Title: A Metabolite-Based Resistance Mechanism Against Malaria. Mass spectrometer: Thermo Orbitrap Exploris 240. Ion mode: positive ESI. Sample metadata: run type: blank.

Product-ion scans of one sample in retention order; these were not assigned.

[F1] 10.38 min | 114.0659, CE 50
|peak_mz|I|
|---|---|
|44.0494|100|
|114.0658|98|
|72.0807|53|
|58.0652|21|
|109.0455|16|

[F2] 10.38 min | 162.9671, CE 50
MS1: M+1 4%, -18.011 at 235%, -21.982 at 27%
|peak_mz|I|
|---|---|
|82.1939|100|
|40.8453|90|
|159.0030|84|
|47.6645|80|
|111.3543|76|
|153.9370|75|

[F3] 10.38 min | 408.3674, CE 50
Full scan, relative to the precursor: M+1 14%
|peak_mz|I|
|---|---|
|68.0355|100|
|52.5340|87|
|122.1010|86|

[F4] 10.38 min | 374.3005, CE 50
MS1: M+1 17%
|peak_mz|I|
|---|---|
|101.2045|100|
|94.9266|88|
|73.8983|79|
|53.5842|76|
|79.6356|74|
|87.5020|73|
|86.8026|70|

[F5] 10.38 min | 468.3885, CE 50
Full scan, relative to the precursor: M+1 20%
|peak_mz|I|
|---|---|
|230.4559|100|
|94.9584|99|
|322.5474|86|

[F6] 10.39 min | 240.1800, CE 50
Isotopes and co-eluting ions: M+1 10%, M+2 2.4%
|peak_mz|I|
|---|---|
|60.9158|100|

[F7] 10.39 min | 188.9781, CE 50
|peak_mz|I|
|---|---|
|155.4429|100|
|46.9971|99|
|49.3886|97|

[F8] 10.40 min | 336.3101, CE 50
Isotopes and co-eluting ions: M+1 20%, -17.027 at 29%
|peak_mz|I|
|---|---|
|243.2096|100|
|146.5518|96|
|73.4218|96|
|70.4905|90|

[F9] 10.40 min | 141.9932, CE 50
|peak_mz|I|
|---|---|
|118.9677|100|
|109.4715|91|
|110.0690|87|

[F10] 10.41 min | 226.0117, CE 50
|peak_mz|I|
|---|---|
|186.3981|100|
|185.2432|87|
|204.2070|76|

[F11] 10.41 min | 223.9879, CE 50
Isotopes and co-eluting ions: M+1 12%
|peak_mz|I|
|---|---|
|55.8458|100|
|114.9484|90|
|176.2209|87|
|50.4909|86|
|61.1429|76|

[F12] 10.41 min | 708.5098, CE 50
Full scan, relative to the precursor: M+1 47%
|peak_mz|I|
|---|---|
|327.0773|100|
|495.2659|77|
|551.3277|44|
|383.1402|43|
